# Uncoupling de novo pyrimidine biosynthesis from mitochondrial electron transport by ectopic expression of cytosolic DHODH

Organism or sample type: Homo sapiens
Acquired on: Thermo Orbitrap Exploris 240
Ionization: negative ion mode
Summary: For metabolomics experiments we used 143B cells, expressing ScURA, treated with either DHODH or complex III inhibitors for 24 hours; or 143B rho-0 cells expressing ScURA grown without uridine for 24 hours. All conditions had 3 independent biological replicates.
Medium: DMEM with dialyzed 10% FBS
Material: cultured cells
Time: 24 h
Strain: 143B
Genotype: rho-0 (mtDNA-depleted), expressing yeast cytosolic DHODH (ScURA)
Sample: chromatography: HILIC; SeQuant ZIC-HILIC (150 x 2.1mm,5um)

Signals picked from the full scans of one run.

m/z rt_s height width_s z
60.993 22 3.9e8 4 -
62.997 22 5.0e6 8 -
61.997 25 6.3e6 4 -
60.993 26 4.3e8 5 1
60.993 28 4.2e8 3 1
60.993 33 4.2e8 6 -
60.993 36 4.2e8 9 1
62.997 38 5.4e6 25 -
60.993 39 4.3e8 4 -
60.993 41 4.2e8 6 -
60.993 45 4.0e8 4 1
60.993 47 4.3e8 4 1
60.993 51 4.2e8 4 -
60.993 52 4.2e8 7 1
60.993 54 4.3e8 7 1
61.996 62 7.5e6 4 -
60.993 63 4.3e8 8 1
885.550 64 2.7e6 6 1
747.518 64 2.6e6 7 1
883.534 64 2.6e6 6 1
60.993 65 3.9e8 4 1
722.513 65 1.6e6 16 -
473.282 66 1.0e7 6 1
421.226 66 4.1e6 14 -
60.993 67 4.1e8 4 -
818.555 67 3.0e6 18 -
820.571 68 6.3e6 22 1
846.587 68 3.3e6 19 -
792.539 69 4.8e6 19 1
766.521 69 1.6e6 14 -
819.559 69 1.5e6 16 -
60.993 72 4.1e8 8 1
325.184 72 1.3e7 18 1
339.199 72 7.6e6 19 1
305.216 72 6.5e6 15 1
293.180 72 4.0e6 11 -
319.231 72 2.0e6 16 1
847.590 72 1.6e6 19 -
265.148 73 5.8e7 12 -
277.184 73 2.6e7 11 1
291.200 73 1.6e7 14 1
311.169 73 1.5e7 15 1
309.174 73 3.1e6 13 1
267.144 73 2.6e6 12 -
353.200 73 2.5e6 14 1
283.264 74 3.1e7 22 1
281.249 74 5.6e6 19 1
297.153 75 6.5e6 14 1
199.090 75 2.0e6 5 -
255.233 76 7.8e7 19 1
266.151 76 7.4e6 13 -
61.997 76 5.9e6 4 -
227.202 76 3.9e6 14 1
192.083 76 2.1e6 3 -
250.145 76 2.1e6 13 1
279.180 76 1.6e6 12 1
293.176 77 7.1e6 10 -
278.184 77 1.5e6 9 -
60.993 79 4.1e8 4 -
199.090 79 3.1e6 7 2
248.080 79 2.0e6 13 2
101.061 79 1.9e6 103 -
185.075 79 1.8e6 3 2
277.181 80 4.1e6 8 -
395.243 80 1.7e6 20 1
241.217 80 1.6e6 14 -
60.993 81 4.1e8 4 -
192.083 81 7.3e6 8 2
157.123 82 4.4e6 5 1
192.049 82 2.3e6 4 -
420.242 82 2.3e6 17 1
199.170 82 1.7e6 14 1
178.067 82 1.8e6 4 -
60.993 83 4.0e8 5 -
157.124 83 3.8e6 5 1
282.098 84 4.0e6 8 1
185.075 85 1.1e7 8 2
333.091 85 4.5e6 7 1
60.993 86 4.1e8 5 1
242.176 87 7.2e6 7 1
171.103 87 1.6e6 4 -
60.993 89 4.0e8 4 -
178.067 91 1.1e7 7 2
228.160 91 3.9e6 5 1
171.103 91 2.2e6 5 1
60.993 92 4.1e8 6 -
129.056 93 1.8e7 4 -
202.109 93 8.6e6 3 -
61.988 93 3.3e6 25 -
237.124 93 2.3e6 16 1
214.145 93 1.8e6 5 -
60.993 94 4.0e8 4 -
62.997 94 5.0e6 8 -
236.093 94 3.9e6 4 -
190.054 94 2.7e6 3 -
220.065 94 1.7e6 3 -
60.993 95 4.2e8 5 -
60.993 96 4.2e8 7 1
218.103 96 5.2e6 3 -
60.993 98 4.0e8 4 1
